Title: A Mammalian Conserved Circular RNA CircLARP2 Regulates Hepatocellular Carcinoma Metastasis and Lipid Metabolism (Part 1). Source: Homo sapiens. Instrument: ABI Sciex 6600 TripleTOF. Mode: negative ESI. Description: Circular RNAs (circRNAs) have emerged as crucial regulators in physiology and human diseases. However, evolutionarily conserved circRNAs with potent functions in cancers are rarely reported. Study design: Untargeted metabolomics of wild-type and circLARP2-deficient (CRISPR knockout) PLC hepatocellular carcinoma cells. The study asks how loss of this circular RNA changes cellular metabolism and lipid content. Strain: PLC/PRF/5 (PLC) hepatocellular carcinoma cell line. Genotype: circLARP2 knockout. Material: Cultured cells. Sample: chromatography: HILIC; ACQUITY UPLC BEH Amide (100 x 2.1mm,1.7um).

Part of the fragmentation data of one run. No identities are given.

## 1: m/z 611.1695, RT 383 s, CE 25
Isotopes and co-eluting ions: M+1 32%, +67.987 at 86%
BEGIN PEAKS
83.058;147
174.956;502
301.909;198
304.914;209
413.221;212
543.183;999
END PEAKS

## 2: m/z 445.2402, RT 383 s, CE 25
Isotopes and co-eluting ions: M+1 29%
BEGIN PEAKS
195.786;61
239.201;59
351.684;58
445.241;999
END PEAKS

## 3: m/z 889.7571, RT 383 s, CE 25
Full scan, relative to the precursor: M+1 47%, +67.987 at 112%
BEGIN PEAKS
165.808;155
167.073;164
458.503;170
458.776;187
889.763;999
END PEAKS

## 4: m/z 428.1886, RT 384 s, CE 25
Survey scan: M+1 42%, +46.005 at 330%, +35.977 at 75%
BEGIN PEAKS
99.925;634
115.920;999
151.200;540
218.997;398
223.284;466
383.193;702
END PEAKS

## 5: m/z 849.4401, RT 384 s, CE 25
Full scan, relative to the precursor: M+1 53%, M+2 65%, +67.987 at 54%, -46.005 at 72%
BEGIN PEAKS
90.058;340
96.102;325
217.982;400
409.271;320
781.448;999
END PEAKS

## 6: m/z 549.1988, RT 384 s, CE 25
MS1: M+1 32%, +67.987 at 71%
BEGIN PEAKS
174.956;619
400.356;51
410.490;49
413.224;999
END PEAKS

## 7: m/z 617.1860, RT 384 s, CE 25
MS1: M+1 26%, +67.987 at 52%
BEGIN PEAKS
174.956;725
214.202;195
216.124;79
242.943;150
413.224;999
481.213;185
571.472;77
END PEAKS

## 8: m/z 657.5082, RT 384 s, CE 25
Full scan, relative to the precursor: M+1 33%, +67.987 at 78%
BEGIN PEAKS
283.264;643
351.252;999
589.518;365
657.513;410
END PEAKS

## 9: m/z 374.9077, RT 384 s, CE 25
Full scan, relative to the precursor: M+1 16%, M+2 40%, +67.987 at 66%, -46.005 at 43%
BEGIN PEAKS
102.956;999
112.985;243
154.051;88
170.944;185
174.956;87
177.925;83
230.853;82
237.259;92
238.877;158
238.932;98
END PEAKS

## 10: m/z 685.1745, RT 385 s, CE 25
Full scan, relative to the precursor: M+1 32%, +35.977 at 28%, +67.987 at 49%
BEGIN PEAKS
93.997;157
171.791;152
174.956;618
242.943;192
413.223;999
481.215;256
END PEAKS

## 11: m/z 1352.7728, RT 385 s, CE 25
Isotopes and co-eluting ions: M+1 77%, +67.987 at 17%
BEGIN PEAKS
77.965;95
87.008;388
100.040;120
101.024;141
119.034;142
130.137;111
290.090;999
304.847;104
710.816;116
1352.773;439
END PEAKS

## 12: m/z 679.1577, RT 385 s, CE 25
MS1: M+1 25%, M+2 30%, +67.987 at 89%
BEGIN PEAKS
142.042;184
159.815;167
174.957;398
291.808;229
304.915;289
543.183;999
END PEAKS

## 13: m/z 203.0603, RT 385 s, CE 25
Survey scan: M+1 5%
BEGIN PEAKS
114.938;75
118.966;94
156.999;54
158.998;70
161.013;999
203.060;225
END PEAKS

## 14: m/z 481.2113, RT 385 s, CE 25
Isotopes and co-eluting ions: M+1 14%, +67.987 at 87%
BEGIN PEAKS
146.961;53
171.020;45
174.955;289
183.016;50
276.919;46
413.223;999
END PEAKS

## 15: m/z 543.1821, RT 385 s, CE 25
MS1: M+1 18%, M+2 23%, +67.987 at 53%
BEGIN PEAKS
75.879;85
106.042;77
174.956;999
306.113;77
336.406;84
338.883;135
413.224;582
462.050;90
543.184;500
END PEAKS

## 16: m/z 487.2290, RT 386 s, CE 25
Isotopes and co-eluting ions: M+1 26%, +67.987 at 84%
BEGIN PEAKS
99.960;303
112.985;821
174.955;336
214.949;337
217.988;379
261.831;404
283.262;413
314.317;286
329.698;308
351.253;999
END PEAKS

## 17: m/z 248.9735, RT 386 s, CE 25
BEGIN PEAKS
112.985;999
180.912;88
180.923;47
180.973;30
248.974;731
END PEAKS

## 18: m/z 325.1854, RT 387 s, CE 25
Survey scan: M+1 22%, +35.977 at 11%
BEGIN PEAKS
146.961;60
174.956;114
188.950;47
189.008;222
215.234;75
325.184;999
END PEAKS

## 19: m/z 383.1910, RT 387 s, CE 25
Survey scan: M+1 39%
BEGIN PEAKS
99.925;139
116.928;239
178.949;332
178.978;91
214.824;166
214.844;192
246.890;89
268.902;122
383.191;999
END PEAKS

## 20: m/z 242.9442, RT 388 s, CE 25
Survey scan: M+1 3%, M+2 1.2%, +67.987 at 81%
BEGIN PEAKS
146.961;267
174.956;999
END PEAKS

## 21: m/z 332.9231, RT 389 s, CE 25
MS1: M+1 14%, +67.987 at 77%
BEGIN PEAKS
112.985;999
174.956;116
180.972;70
196.888;60
197.887;57
265.149;222
307.025;60
END PEAKS

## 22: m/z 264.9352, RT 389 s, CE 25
BEGIN PEAKS
77.043;87
96.959;177
112.985;999
134.976;86
196.885;98
236.943;91
END PEAKS

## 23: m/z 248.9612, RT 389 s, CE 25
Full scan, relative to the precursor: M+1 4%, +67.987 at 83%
BEGIN PEAKS
112.985;999
180.912;93
180.924;40
END PEAKS

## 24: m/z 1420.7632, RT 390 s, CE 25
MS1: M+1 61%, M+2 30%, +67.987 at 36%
BEGIN PEAKS
163.915;865
184.135;948
290.092;849
529.677;868
578.059;999
1413.614;880
END PEAKS

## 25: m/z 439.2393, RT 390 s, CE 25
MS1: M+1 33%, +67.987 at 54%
BEGIN PEAKS
166.923;117
174.956;184
322.198;78
417.277;71
439.238;999
END PEAKS

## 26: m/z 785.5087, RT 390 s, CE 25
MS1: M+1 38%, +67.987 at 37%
BEGIN PEAKS
75.757;108
112.985;999
253.220;125
523.822;106
END PEAKS

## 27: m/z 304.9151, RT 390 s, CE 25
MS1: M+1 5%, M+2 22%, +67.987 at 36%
BEGIN PEAKS
146.961;163
174.956;999
304.916;32
END PEAKS

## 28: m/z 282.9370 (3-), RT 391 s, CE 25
BEGIN PEAKS
80.162;146
146.960;999
152.978;292
171.836;140
178.630;160
214.476;188
214.498;365
214.949;308
446.030;158
687.340;176
END PEAKS

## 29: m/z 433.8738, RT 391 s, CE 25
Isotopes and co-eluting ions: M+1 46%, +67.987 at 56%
BEGIN PEAKS
174.956;999
202.726;309
339.550;384
END PEAKS

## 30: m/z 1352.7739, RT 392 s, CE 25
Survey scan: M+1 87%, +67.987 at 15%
BEGIN PEAKS
87.008;589
113.134;200
290.087;999
787.079;205
1352.782;559
END PEAKS

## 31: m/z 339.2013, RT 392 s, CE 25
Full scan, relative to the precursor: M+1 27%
BEGIN PEAKS
77.079;50
112.101;40
114.938;58
129.054;46
158.928;69
186.929;46
203.937;59
214.791;92
271.135;39
339.201;999
END PEAKS

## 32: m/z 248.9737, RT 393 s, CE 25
BEGIN PEAKS
112.985;999
180.912;89
180.923;47
180.973;32
248.974;742
END PEAKS

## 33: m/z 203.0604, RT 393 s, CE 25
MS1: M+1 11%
BEGIN PEAKS
114.938;50
118.966;93
156.999;62
158.997;42
161.013;999
203.060;205
END PEAKS

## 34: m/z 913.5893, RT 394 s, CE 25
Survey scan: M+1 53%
BEGIN PEAKS
112.985;165
212.946;114
215.988;211
281.959;113
354.692;115
466.271;119
913.583;999
END PEAKS

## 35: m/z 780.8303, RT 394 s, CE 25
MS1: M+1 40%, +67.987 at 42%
BEGIN PEAKS
137.152;268
238.056;285
304.916;999
337.689;305
365.280;289
END PEAKS

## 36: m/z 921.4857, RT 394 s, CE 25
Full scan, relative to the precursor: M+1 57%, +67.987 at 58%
BEGIN PEAKS
97.857;211
112.985;999
342.129;228
590.749;256
766.203;250
886.243;235
END PEAKS

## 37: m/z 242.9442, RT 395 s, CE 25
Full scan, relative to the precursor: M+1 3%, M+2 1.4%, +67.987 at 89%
BEGIN PEAKS
146.961;270
174.956;999
END PEAKS

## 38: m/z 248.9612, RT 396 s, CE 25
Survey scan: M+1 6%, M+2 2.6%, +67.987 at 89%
BEGIN PEAKS
112.985;999
180.912;96
180.924;42
END PEAKS

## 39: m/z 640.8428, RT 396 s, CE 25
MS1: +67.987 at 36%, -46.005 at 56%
BEGIN PEAKS
87.582;817
164.926;999
301.955;875
390.422;839
END PEAKS

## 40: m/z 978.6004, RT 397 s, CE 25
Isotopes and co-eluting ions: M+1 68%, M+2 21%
BEGIN PEAKS
78.214;506
91.409;449
112.985;999
217.988;632
515.643;519
792.059;569
END PEAKS

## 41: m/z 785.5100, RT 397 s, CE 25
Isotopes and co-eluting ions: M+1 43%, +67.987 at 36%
BEGIN PEAKS
107.115;123
112.985;999
114.886;149
253.219;253
301.947;391
397.892;146
615.128;169
END PEAKS

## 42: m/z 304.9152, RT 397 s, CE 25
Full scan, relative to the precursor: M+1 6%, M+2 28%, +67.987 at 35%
BEGIN PEAKS
146.961;168
174.956;999
304.916;37
END PEAKS

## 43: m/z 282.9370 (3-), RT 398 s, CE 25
BEGIN PEAKS
107.475;123
146.961;999
152.979;294
193.757;117
213.824;418
214.949;345
337.495;119
343.790;136
540.985;130
809.079;134
END PEAKS

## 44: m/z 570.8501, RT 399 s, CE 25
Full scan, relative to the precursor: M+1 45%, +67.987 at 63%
BEGIN PEAKS
111.018;152
132.834;177
174.956;481
217.988;210
298.884;207
304.914;999
434.875;494
END PEAKS

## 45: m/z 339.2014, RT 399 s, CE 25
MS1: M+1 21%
BEGIN PEAKS
87.977;45
114.938;48
118.958;41
134.977;70
202.966;57
203.938;58
288.903;56
339.201;999
END PEAKS

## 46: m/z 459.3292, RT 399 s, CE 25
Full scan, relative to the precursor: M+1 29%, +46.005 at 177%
BEGIN PEAKS
102.956;42
118.154;31
160.896;29
169.165;30
174.956;44
181.173;42
215.939;47
254.920;42
304.327;30
459.329;999
END PEAKS

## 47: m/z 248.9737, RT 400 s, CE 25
BEGIN PEAKS
112.985;999
180.912;91
180.924;44
248.974;745
END PEAKS

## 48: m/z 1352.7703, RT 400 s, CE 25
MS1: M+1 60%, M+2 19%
BEGIN PEAKS
87.008;581
290.090;999
301.905;615
354.367;451
438.664;629
584.183;581
1352.774;675
END PEAKS

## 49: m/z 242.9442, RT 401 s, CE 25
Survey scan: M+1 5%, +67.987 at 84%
BEGIN PEAKS
146.961;267
174.956;999
END PEAKS

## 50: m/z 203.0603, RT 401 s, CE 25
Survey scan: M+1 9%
BEGIN PEAKS
114.938;64
118.966;96
156.999;61
158.997;33
161.013;999
201.046;36
203.060;217
END PEAKS

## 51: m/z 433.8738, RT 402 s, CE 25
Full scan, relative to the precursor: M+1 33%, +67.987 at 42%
BEGIN PEAKS
94.469;262
105.436;288
174.956;999
258.931;280
301.948;678
END PEAKS

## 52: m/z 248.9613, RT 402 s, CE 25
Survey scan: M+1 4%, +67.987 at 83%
BEGIN PEAKS
112.985;999
180.912;99
180.924;44
END PEAKS

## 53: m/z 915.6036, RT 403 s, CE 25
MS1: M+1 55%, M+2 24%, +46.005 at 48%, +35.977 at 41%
BEGIN PEAKS
112.985;249
205.161;386
277.182;592
301.945;171
389.236;338
439.262;150
479.265;274
607.401;594
697.438;459
915.608;999
END PEAKS

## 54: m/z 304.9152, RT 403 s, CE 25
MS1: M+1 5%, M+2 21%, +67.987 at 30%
BEGIN PEAKS
146.961;169
174.956;999
304.915;33
END PEAKS

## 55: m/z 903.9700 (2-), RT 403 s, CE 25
BEGIN PEAKS
87.008;392
112.985;118
142.050;123
213.878;341
290.089;730
291.093;159
443.318;106
462.279;116
528.457;108
903.967;999
END PEAKS

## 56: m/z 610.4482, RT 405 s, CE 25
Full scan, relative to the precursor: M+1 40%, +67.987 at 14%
BEGIN PEAKS
96.892;94
214.120;194
270.894;79
301.941;100
397.258;75
406.867;127
447.531;74
506.886;73
550.426;999
563.586;85
END PEAKS

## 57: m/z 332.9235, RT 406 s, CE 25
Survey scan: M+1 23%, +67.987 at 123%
BEGIN PEAKS
112.985;999
170.976;52
174.955;92
180.973;80
193.848;55
196.886;80
223.021;62
264.938;84
265.149;215
307.028;61
END PEAKS

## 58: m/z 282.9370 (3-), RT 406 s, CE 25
BEGIN PEAKS
94.378;110
113.253;118
141.279;114
144.215;110
146.961;999
174.955;114
213.718;390
214.949;270
410.102;133
842.281;130
END PEAKS

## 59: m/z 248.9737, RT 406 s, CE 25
BEGIN PEAKS
112.985;999
180.912;101
180.924;35
180.974;31
248.974;805
END PEAKS

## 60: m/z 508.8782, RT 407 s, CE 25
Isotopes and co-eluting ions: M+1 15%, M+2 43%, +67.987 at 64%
BEGIN PEAKS
153.961;36
174.956;487
214.161;98
218.029;45
248.889;34
261.804;35
304.915;999
474.875;37
477.422;43
END PEAKS

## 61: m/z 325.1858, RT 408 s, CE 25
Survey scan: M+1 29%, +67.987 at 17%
BEGIN PEAKS
78.995;43
126.904;67
144.904;43
174.956;115
188.931;43
188.949;43
189.008;331
213.911;67
279.856;60
325.184;999
END PEAKS

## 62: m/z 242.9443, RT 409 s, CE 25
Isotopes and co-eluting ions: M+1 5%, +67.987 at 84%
BEGIN PEAKS
146.961;249
174.956;999
END PEAKS

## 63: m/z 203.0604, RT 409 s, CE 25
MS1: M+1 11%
BEGIN PEAKS
114.938;68
118.966;82
156.999;48
158.997;41
161.013;999
203.061;234
END PEAKS

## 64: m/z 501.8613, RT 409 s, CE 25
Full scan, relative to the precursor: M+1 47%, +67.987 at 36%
BEGIN PEAKS
140.182;225
147.970;223
174.957;999
189.134;212
208.214;241
END PEAKS

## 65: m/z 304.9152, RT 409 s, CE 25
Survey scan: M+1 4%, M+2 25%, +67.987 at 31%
BEGIN PEAKS
146.961;172
174.956;999
END PEAKS

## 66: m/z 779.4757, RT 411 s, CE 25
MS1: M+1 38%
BEGIN PEAKS
143.960;346
213.810;999
213.835;599
241.013;404
407.703;292
459.052;310
610.657;367
719.528;415
779.479;733
END PEAKS

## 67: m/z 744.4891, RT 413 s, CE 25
BEGIN PEAKS
85.883;493
112.985;843
143.102;538
249.189;864
253.218;999
255.234;563
281.251;782
443.543;561
684.462;494
END PEAKS

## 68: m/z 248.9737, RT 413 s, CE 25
BEGIN PEAKS
112.985;999
180.912;82
180.924;40
248.974;688
END PEAKS

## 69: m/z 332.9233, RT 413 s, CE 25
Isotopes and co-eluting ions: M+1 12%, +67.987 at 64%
BEGIN PEAKS
112.985;999
174.956;89
180.973;82
265.149;251
END PEAKS

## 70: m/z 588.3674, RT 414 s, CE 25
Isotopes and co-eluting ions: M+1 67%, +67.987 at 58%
BEGIN PEAKS
112.985;280
174.956;86
180.972;75
196.037;83
213.774;231
248.961;134
301.905;84
304.916;70
316.889;106
520.379;999
END PEAKS

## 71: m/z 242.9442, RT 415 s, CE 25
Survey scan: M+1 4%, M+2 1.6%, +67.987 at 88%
BEGIN PEAKS
146.961;258
174.956;999
END PEAKS

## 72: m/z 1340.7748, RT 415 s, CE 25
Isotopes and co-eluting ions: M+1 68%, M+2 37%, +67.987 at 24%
BEGIN PEAKS
87.008;683
143.034;109
214.241;274
290.089;999
419.002;110
637.638;128
1340.774;414
END PEAKS

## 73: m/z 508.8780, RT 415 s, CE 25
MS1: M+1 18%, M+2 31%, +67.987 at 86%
BEGIN PEAKS
87.032;37
174.956;460
236.936;39
238.144;31
304.878;44
304.915;999
END PEAKS

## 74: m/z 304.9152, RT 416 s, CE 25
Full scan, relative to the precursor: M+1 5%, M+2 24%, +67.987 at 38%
BEGIN PEAKS
146.961;153
174.956;999
END PEAKS

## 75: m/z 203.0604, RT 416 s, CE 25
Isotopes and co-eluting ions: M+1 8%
BEGIN PEAKS
114.938;78
118.966;87
156.999;51
158.997;47
161.013;999
175.064;30
203.061;210
END PEAKS

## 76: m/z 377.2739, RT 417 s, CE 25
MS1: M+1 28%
BEGIN PEAKS
104.953;999
112.985;574
174.956;611
214.030;994
240.930;425
280.752;294
308.912;382
END PEAKS

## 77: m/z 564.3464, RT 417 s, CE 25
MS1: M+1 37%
BEGIN PEAKS
112.985;37
128.165;47
195.829;42
199.120;43
201.871;39
214.824;55
214.846;93
368.913;37
564.346;999
END PEAKS

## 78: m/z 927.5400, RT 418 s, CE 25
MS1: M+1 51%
BEGIN PEAKS
112.985;252
143.836;185
152.995;999
204.989;213
333.773;180
365.048;201
396.954;233
435.253;566
902.798;215
END PEAKS

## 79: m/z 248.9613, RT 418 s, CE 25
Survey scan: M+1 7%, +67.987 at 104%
BEGIN PEAKS
112.985;999
180.912;105
180.924;32
180.974;31
END PEAKS

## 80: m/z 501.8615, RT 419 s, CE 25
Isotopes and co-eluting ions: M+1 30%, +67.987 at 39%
BEGIN PEAKS
130.077;137
174.956;999
222.000;145
262.108;150
276.125;148
297.900;145
301.031;151
395.863;156
END PEAKS

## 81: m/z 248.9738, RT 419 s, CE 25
BEGIN PEAKS
112.985;999
180.912;94
180.924;33
248.974;759
END PEAKS

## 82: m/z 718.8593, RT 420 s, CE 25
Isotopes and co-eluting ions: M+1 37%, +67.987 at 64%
BEGIN PEAKS
84.994;273
174.956;814
215.750;594
242.945;999
310.934;382
446.850;277
END PEAKS

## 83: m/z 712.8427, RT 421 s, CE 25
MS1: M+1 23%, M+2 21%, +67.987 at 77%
BEGIN PEAKS
112.985;153
160.101;120
174.956;270
215.049;280
304.915;999
356.188;131
372.904;254
605.730;116
END PEAKS

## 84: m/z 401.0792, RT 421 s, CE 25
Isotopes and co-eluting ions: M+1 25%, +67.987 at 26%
BEGIN PEAKS
112.985;999
180.974;138
213.974;364
248.961;145
252.252;126
264.874;121
264.936;144
313.100;190
331.110;585
357.091;447
END PEAKS

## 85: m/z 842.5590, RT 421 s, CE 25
BEGIN PEAKS
112.985;999
177.052;404
178.894;361
184.174;458
236.157;434
384.003;419
507.170;447
END PEAKS

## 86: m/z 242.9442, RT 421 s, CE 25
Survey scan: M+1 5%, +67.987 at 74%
BEGIN PEAKS
146.961;269
174.956;999
END PEAKS

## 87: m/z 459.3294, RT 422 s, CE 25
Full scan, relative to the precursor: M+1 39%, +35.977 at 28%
BEGIN PEAKS
174.955;54
187.860;33
254.916;54
459.329;999
END PEAKS

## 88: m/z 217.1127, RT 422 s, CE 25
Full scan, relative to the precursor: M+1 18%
BEGIN PEAKS
115.920;169
120.954;147
127.870;342
133.018;182
146.961;287
148.949;441
148.958;234
159.860;246
175.065;999
217.111;246
END PEAKS

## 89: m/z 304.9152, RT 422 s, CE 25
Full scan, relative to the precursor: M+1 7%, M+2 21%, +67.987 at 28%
BEGIN PEAKS
146.961;154
174.956;999
304.915;34
END PEAKS

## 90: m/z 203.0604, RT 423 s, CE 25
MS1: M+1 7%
BEGIN PEAKS
114.938;64
118.966;94
156.999;53
161.013;999
203.060;221
END PEAKS

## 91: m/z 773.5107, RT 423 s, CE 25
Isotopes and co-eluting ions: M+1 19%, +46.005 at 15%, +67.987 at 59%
BEGIN PEAKS
112.985;999
116.820;79
175.269;79
429.347;90
END PEAKS

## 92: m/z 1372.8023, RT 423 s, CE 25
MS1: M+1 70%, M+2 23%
BEGIN PEAKS
87.008;566
107.975;398
116.859;418
283.179;440
290.089;999
308.003;423
325.783;420
469.956;533
1149.401;497
1372.803;746
END PEAKS

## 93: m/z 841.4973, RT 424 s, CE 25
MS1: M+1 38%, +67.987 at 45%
BEGIN PEAKS
112.985;999
240.155;142
409.939;127
589.471;148
648.289;158
727.800;160
788.479;149
END PEAKS

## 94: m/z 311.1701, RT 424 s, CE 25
BEGIN PEAKS
146.961;91
174.956;999
242.945;37
311.170;100
END PEAKS

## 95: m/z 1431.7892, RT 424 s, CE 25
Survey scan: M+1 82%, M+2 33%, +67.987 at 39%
BEGIN PEAKS
169.921;871
216.981;944
366.425;855
576.327;907
1093.064;999
END PEAKS

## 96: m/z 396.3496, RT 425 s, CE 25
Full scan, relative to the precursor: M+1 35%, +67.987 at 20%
BEGIN PEAKS
174.956;54
191.947;137
192.929;43
262.927;27
289.909;25
318.375;24
352.359;27
396.350;999
END PEAKS

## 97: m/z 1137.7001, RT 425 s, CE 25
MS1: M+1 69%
BEGIN PEAKS
87.008;423
88.997;134
228.946;168
275.927;131
290.089;999
484.811;139
685.465;153
1137.686;271
END PEAKS

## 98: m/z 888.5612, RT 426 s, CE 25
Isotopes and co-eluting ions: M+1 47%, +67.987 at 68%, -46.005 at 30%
BEGIN PEAKS
78.758;90
85.458;86
112.985;999
116.318;90
156.535;104
161.769;98
213.693;276
END PEAKS

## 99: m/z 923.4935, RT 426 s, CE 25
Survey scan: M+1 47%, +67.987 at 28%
BEGIN PEAKS
96.032;351
112.088;296
214.264;583
241.013;314
370.988;381
855.511;999
END PEAKS

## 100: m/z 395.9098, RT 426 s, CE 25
BEGIN PEAKS
81.007;98
184.031;103
191.946;999
END PEAKS
